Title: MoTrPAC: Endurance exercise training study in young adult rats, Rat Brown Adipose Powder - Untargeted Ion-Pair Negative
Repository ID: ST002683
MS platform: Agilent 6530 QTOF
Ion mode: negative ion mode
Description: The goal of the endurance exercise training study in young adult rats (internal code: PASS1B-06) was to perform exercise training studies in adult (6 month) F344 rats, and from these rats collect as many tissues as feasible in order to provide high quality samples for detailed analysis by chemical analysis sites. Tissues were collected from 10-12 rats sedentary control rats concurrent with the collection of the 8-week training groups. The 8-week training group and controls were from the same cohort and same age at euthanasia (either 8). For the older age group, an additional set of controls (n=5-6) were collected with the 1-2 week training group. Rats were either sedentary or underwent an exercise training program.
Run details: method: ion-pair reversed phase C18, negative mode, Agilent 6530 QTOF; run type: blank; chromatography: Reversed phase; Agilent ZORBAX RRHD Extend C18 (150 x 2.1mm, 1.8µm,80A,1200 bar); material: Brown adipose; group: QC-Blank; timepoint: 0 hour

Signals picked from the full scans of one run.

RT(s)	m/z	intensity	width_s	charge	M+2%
191	214.859	1.3e3	44	-	-
191	696.922	1.3e3	10	-	-
192	458.924	1.4e3	35	-	-
192	614.911	1.3e3	16	-	-
193	616.922	2.4e3	18	-	-
193	554.872	2.3e3	39	1	-
193	470.876	1.5e3	20	-	-
193	632.883	1.4e3	15	-	-
193	654.891	1.3e3	11	-	-
194	472.865	2.2e3	44	-	-
194	413.983	2.1e3	13	-	-
194	517.961	2.1e3	38	-	-
194	612.907	2.0e3	81	-	-
194	450.917	1.9e3	21	-	-
195	532.921	2.2e3	34	-	-
195	536.907	1.7e3	4	-	-
195	546.867	1.3e3	8	-	-
195	792.877	1.3e3	6	-	-
195	542.954	1.3e3	9	-	-
196	334.977	3.0e3	45	-	-
196	374.892	1.7e3	45	-	-
196	604.972	1.5e3	28	-	-
196	392.853	1.4e3	15	-	-
196	696.914	1.3e3	9	-	-
197	556.872	1.6e3	34	-	-
198	616.930	2.2e3	22	-	-
198	698.935	1.8e3	32	-	-
198	578.924	1.7e3	9	-	-
198	628.873	1.6e3	20	-	-
199	258.991	1.8e3	59	-	-
199	653.902	1.5e3	8	-	-
199	442.968	1.4e3	14	-	-
200	658.940	1.9e3	17	-	-
200	460.951	1.5e3	56	-	-
200	583.852	1.4e3	21	-	-
200	513.942	1.3e3	18	-	-
201	492.945	2.9e3	118	-	-
201	636.878	2.0e3	10	-	-
201	594.939	1.6e3	18	-	-
201	774.916	1.4e3	22	-	-
201	560.942	1.3e3	16	-	-
202	368.923	2.5e3	59	-	-
202	370.920	2.2e3	108	-	-
202	675.951	1.5e3	22	-	-
202	481.986	1.4e3	8	-	-
203	652.918	1.8e3	16	-	-
203	776.912	1.6e3	53	-	-
203	496.875	1.3e3	13	-	-
203	710.885	1.3e3	9	-	-
204	594.929	1.5e3	9	-	-
205	610.908	2.3e3	92	-	-
205	446.903	1.4e3	24	-	-
205	656.851	1.3e3	12	-	-
206	450.923	1.8e3	13	-	-
206	626.873	1.7e3	10	-	-
206	572.937	1.3e3	10	-	-
206	454.896	1.3e3	11	-	-
207	440.969	3.4e3	86	-	-
207	540.971	2.6e3	41	-	-
207	478.878	1.8e3	23	-	-
207	524.972	1.5e3	21	-	-
207	408.981	1.4e3	21	-	-
208	234.865	2.0e3	20	-	-
208	602.921	1.5e3	6	-	-
208	834.900	1.4e3	11	-	-
208	471.936	1.4e3	10	-	-
208	650.927	1.3e3	20	-	-
208	223.020	1.3e3	17	-	-
208	608.914	1.3e3	22	-	-
209	484.971	1.8e3	33	-	-
209	458.969	1.7e3	30	-	-
209	736.894	1.6e3	9	-	-
209	354.944	1.3e3	7	-	-
210	536.918	2.2e3	22	-	-
210	442.972	1.5e3	19	-	-
210	502.937	1.4e3	24	-	-
210	599.965	1.4e3	11	-	-
211	512.935	1.9e3	52	-	-
211	542.947	1.5e3	8	-	-
211	682.951	1.4e3	24	-	-
211	584.942	1.4e3	14	-	-
211	360.973	1.3e3	9	-	-
212	700.930	1.3e3	16	-	-
212	300.010	1.3e3	7	-	-
213	202.987	1.7e3	37	-	-
213	496.882	1.6e3	8	-	-
213	270.942	1.4e3	32	-	-
213	499.985	1.3e3	21	-	-
214	574.841	1.5e3	10	-	-
214	676.923	1.3e3	8	-	-
215	575.944	1.4e3	47	-	-
215	583.852	1.3e3	13	-	-
216	578.932	2.0e3	25	-	-
216	656.953	2.0e3	11	-	-
216	358.964	1.8e3	24	-	-
216	628.874	1.6e3	14	-	-
216	376.922	1.5e3	22	-	-
216	526.906	1.4e3	17	-	-
216	747.859	1.4e3	6	-	-
217	450.919	2.2e3	10	-	-
217	173.013	1.5e3	33	-	-
217	729.892	1.4e3	7	-	-
217	372.888	1.4e3	17	-	-
217	716.918	1.3e3	18	-	-
217	700.923	1.3e3	7	-	-
218	634.928	1.8e3	7	-	-
218	596.856	1.6e3	7	-	-
218	683.824	1.4e3	11	-	-
218	614.908	1.4e3	10	-	-
218	693.922	1.3e3	35	-	-
218	546.989	1.3e3	32	-	-
219	436.950	2.4e3	22	-	-
219	658.945	2.3e3	7	-	-
219	210.922	1.5e3	25	-	-
219	631.875	1.4e3	9	-	-
219	660.924	1.3e3	7	-	-
219	704.902	1.3e3	7	-	-
220	687.911	1.6e3	38	-	-
220	568.925	1.4e3	7	-	-
220	710.880	1.4e3	10	-	-
220	654.903	1.3e3	16	-	-
220	451.944	1.3e3	9	-	-
220	316.868	1.3e3	7	-	-
220	454.896	1.3e3	7	-	-
221	533.953	1.9e3	8	-	-
221	665.858	1.5e3	32	-	-
221	408.833	1.4e3	31	-	-
221	560.887	1.4e3	10	-	-
222	470.881	2.0e3	35	-	-
222	392.857	1.4e3	19	-	-
225	331.034	2.7e3	5	-	-
225	413.036	1.5e3	8	-	-
225	449.008	1.3e3	5	-	-
226	325.115	1.7e3	4	-	-
226	424.993	1.6e3	5	-	-
226	115.921	1.3e3	18	-	-
227	506.995	1.6e3	7	-	-
227	431.009	1.5e3	6	-	-
227	249.031	1.5e3	5	-	-
227	116.972	1.3e3	16	-	-
228	134.895	3.0e3	23	-	-
228	532.928	1.8e3	7	-	-
229	693.925	1.3e3	11	-	-
230	289.883	1.5e3	35	-	-
230	559.958	1.3e3	8	-	-
232	556.864	1.5e3	5	-	-
232	594.931	1.5e3	9	-	-
232	570.916	1.4e3	35	-	-
232	682.952	1.3e3	8	-	-
232	955.967	1.3e3	11	-	-
232	632.891	1.3e3	7	-	-
233	616.930	2.3e3	52	-	-
234	100.933	1.7e3	27	-	-
234	635.939	1.3e3	8	-	-
235	553.936	1.6e3	10	-	-
235	114.934	1.6e3	22	-	-
235	210.927	1.5e3	19	-	-
235	358.966	1.5e3	22	-	-
235	708.884	1.3e3	16	-	-
236	611.923	2.3e3	49	-	-
236	496.926	1.5e3	24	-	-
236	955.974	1.4e3	10	-	-
236	350.949	1.3e3	15	-	-
237	412.933	2.6e3	114	-	-
237	729.901	1.3e3	14	-	-
237	705.889	1.3e3	6	-	-
237	399.983	1.3e3	43	-	-
238	550.954	1.7e3	121	-	-
238	694.911	1.6e3	27	-	-
239	683.823	1.4e3	29	-	-
240	532.922	2.7e3	76	-	-
240	450.921	2.2e3	31	-	-
240	471.937	2.1e3	121	-	-
240	640.957	1.7e3	17	-	-
240	474.857	1.6e3	26	-	-
240	698.939	1.6e3	43	-	-
240	366.922	1.4e3	10	-	-
240	443.897	1.3e3	14	-	-
240	716.917	1.3e3	8	-	-
241	478.881	1.7e3	22	-	-
241	647.894	1.6e3	34	-	-
241	225.923	1.3e3	6	-	-
242	470.878	1.6e3	47	-	-
242	665.862	1.5e3	11	-	-
242	460.911	1.3e3	13	-	-
243	656.954	2.2e3	43	-	-
243	675.952	1.7e3	86	-	-
243	448.917	1.6e3	51	-	-
243	371.886	1.6e3	31	-	-
243	217.854	1.6e3	18	-	-
243	656.837	1.6e3	17	-	-
243	530.914	1.5e3	32	-	-
243	502.938	1.4e3	13	-	-
243	599.963	1.3e3	18	-	-
244	512.937	1.8e3	18	-	-
244	392.853	1.4e3	22	-	-
244	475.970	1.4e3	73	-	-
244	638.877	1.4e3	14	-	-
244	537.996	1.4e3	35	-	-
245	573.967	1.9e3	15	-	-
245	614.921	1.6e3	16	-	-
245	568.927	1.5e3	40	-	-
245	787.885	1.4e3	45	-	-
246	368.921	2.6e3	94	-	-
246	507.864	1.8e3	71	-	-
246	572.839	1.8e3	16	-	-
246	387.026	1.6e3	30	-	-
246	628.872	1.6e3	20	-	-
246	632.883	1.5e3	6	-	-
246	626.870	1.3e3	9	-	-
247	580.986	3.7e3	31	-	-
247	251.974	2.4e3	13	-	-
247	517.964	2.0e3	104	-	-
247	692.913	1.8e3	48	-	-
247	652.909	1.6e3	9	-	-
247	538.916	1.4e3	15	-	-
247	554.967	1.4e3	25	-	-
247	712.885	1.4e3	15	-	-
248	523.906	1.9e3	39	-	-
248	734.914	1.7e3	45	-	-
248	629.876	1.5e3	13	-	-
248	663.859	1.4e3	9	-	-
249	576.939	3.0e3	100	-	-
249	554.874	2.2e3	81	-	-
249	650.930	2.1e3	46	-	-
249	536.912	1.8e3	13	-	-
249	594.939	1.7e3	43	-	-
249	705.879	1.6e3	13	-	-
249	507.925	1.5e3	20	-	-
249	589.864	1.5e3	8	-	-
249	430.948	1.3e3	11	-	-
249	446.906	1.3e3	34	-	-
250	538.998	3.0e3	71	-	-
250	658.941	2.2e3	81	-	-
250	693.924	1.7e3	27	-	-
250	689.905	1.6e3	47	-	-
250	662.924	1.5e3	23	-	-
250	708.882	1.4e3	18	-	-
250	552.948	1.3e3	9	-	-
250	765.827	1.3e3	6	-	-
250	568.808	1.3e3	6	-	-
250	527.818	1.3e3	33	-	-
251	232.975	3.4e3	63	-	-
251	436.951	2.2e3	59	-	-
251	665.854	2.1e3	12	-	-
251	512.942	1.7e3	36	-	-
251	729.900	1.6e3	16	-	-
251	662.989	1.5e3	27	-	-
251	160.938	1.5e3	12	-	-
251	710.894	1.4e3	7	-	-
251	716.932	1.3e3	14	-	-
251	590.941	1.3e3	7	-	-
251	654.840	1.3e3	17	-	-
252	435.965	4.3e3	109	-	-
252	638.973	3.0e3	57	-	-
252	593.952	2.7e3	83	-	-
252	552.883	2.3e3	46	-	-
252	490.832	2.1e3	23	-	-
252	635.943	1.9e3	40	-	-
252	630.868	1.9e3	28	-	-
252	621.001	1.9e3	54	-	-
252	606.912	1.7e3	22	-	-
252	747.864	1.6e3	39	-	-
252	647.891	1.6e3	6	-	-
252	115.920	1.5e3	39	-	-
252	614.982	1.4e3	98	-	-
252	707.877	1.4e3	30	-	-
252	811.899	1.4e3	34	-	-
252	114.934	1.4e3	6	-	-
253	744.924	1.5e3	18	-	-
253	774.923	1.4e3	21	-	-
254	656.948	2.3e3	13	-	-
254	732.931	2.1e3	45	-	-
254	608.909	1.9e3	47	-	-
254	374.926	1.7e3	9	-	-
254	527.923	1.7e3	18	-	-
254	425.922	1.7e3	38	-	-
254	528.906	1.5e3	58	-	-
254	468.883	1.5e3	18	-	-
254	532.979	1.4e3	64	-	-
254	696.922	1.3e3	8	-	-
254	202.988	1.3e3	4	-	-
254	750.928	1.3e3	9	-	-
254	636.880	1.3e3	20	-	-
254	316.869	1.3e3	7	-	-
255	634.886	2.1e3	40	-	-
255	525.900	2.0e3	55	-	-
255	528.909	1.9e3	26	-	-
255	667.853	1.4e3	43	-	-
255	629.902	1.4e3	18	-	-
255	654.854	1.4e3	9	-	-
255	685.809	1.3e3	6	-	-
255	480.879	1.3e3	11	-	-
256	616.921	1.8e3	15	-	-
256	625.883	1.5e3	25	-	-
256	690.912	1.5e3	74	-	-
256	492.829	1.3e3	11	-	-
257	390.964	2.4e3	36	-	-
257	331.982	1.5e3	10	-	-
257	789.879	1.3e3	14	-	-
258	159.940	3.8e3	29	-	-
258	626.878	1.5e3	29	-	-
258	623.884	1.4e3	9	-	-
258	223.020	1.3e3	47	-	-
259	581.850	1.3e3	7	-	-
260	449.974	1.4e3	21	-	-
261	450.927	2.0e3	11	-	-
261	251.977	1.9e3	9	-	-
261	513.944	1.6e3	61	-	-
261	134.895	1.4e3	22	-	-
261	466.984	1.3e3	6	-	-
262	631.954	1.9e3	100	-	-
262	234.011	1.8e3	7	-	-
263	648.827	1.5e3	13	-	-
264	349.939	2.1e3	66	-	-
265	640.966	1.9e3	26	-	-
265	480.884	1.7e3	15	-	-
265	530.921	1.7e3	15	-	-
265	665.863	1.5e3	8	-	-
265	443.817	1.3e3	31	-	-
266	536.919	1.7e3	8	-	-
266	712.873	1.5e3	7	-	-
266	210.922	1.3e3	20	-	-
266	217.853	1.3e3	5	-	-
266	629.876	1.3e3	29	-	-
266	629.925	1.3e3	46	-	-
267	613.917	1.7e3	42	-	-
267	303.902	1.7e3	76	-	-
267	428.933	1.5e3	29	-	-
267	366.922	1.4e3	57	-	-
267	452.926	1.3e3	10	-	-
268	447.921	4.2e3	122	-	-
268	628.874	1.5e3	22	-	-
268	720.974	1.3e3	54	-	-
268	478.882	1.3e3	20	-	-
269	156.945	1.9e3	72	-	-
269	698.929	1.7e3	17	-	-
269	553.942	1.6e3	86	-	-
269	649.889	1.3e3	16	-	-
270	714.959	2.1e3	28	-	-
270	450.918	2.0e3	22	-	-
270	545.015	1.9e3	27	-	-
270	1079.940	1.6e3	101	-	-
270	750.922	1.4e3	8	-	-
270	556.872	1.3e3	40	-	-
271	693.921	1.6e3	28	-	-
271	472.858	1.6e3	12	-	-
271	398.875	1.5e3	18	-	-
271	711.925	1.4e3	5	-	-
272	605.910	2.6e3	115	-	-
272	199.851	2.4e3	49	-	-
272	652.920	2.0e3	61	-	-
272	694.914	1.5e3	51	-	-
272	627.870	1.4e3	16	-	-
272	710.889	1.4e3	15	-	-
272	744.925	1.3e3	22	-	-
272	474.855	1.3e3	13	-	-
272	702.845	1.3e3	8	-	-
273	632.955	2.4e3	59	-	-
273	531.979	2.4e3	130	-	-
273	530.922	1.9e3	8	-	-
273	603.807	1.4e3	22	-	-
274	347.946	4.4e3	130	-	-
274	552.884	2.1e3	76	-	-
274	769.911	1.9e3	81	-	-
274	729.895	1.8e3	12	-	-
274	623.882	1.8e3	27	-	-
274	557.972	1.6e3	79	-	-
274	705.882	1.5e3	6	-	-
274	560.888	1.3e3	9	-	-
275	534.918	2.4e3	17	1	-
275	656.954	1.7e3	19	-	-
275	614.920	1.6e3	34	-	-
275	443.894	1.6e3	20	-	-
275	572.841	1.6e3	11	-	-
275	423.866	1.5e3	90	-	-
275	489.905	1.5e3	21	-	-
275	585.842	1.4e3	25	-	-
275	556.863	1.4e3	15	-	-
275	389.933	1.4e3	14	-	-
275	622.972	1.3e3	7	-	-
276	484.905	2.0e3	82	-	-
276	445.923	1.6e3	26	-	-
276	625.873	1.5e3	16	-	-
276	676.935	1.5e3	10	-	-
276	527.818	1.3e3	16	-	-
277	600.954	1.6e3	44	-	-
277	632.875	1.5e3	10	-	-
277	636.876	1.4e3	20	-	-
278	531.919	2.6e3	111	-	-
278	518.952	2.2e3	71	-	-
278	626.869	1.3e3	8	-	-
278	536.910	1.3e3	14	-	-
279	663.860	1.4e3	22	-	-
279	554.967	1.4e3	33	-	-
280	550.888	1.5e3	14	-	-
280	707.879	1.4e3	21	-	-
281	734.924	1.8e3	31	-	-
281	747.866	1.4e3	6	-	-
281	771.901	1.3e3	9	1	-
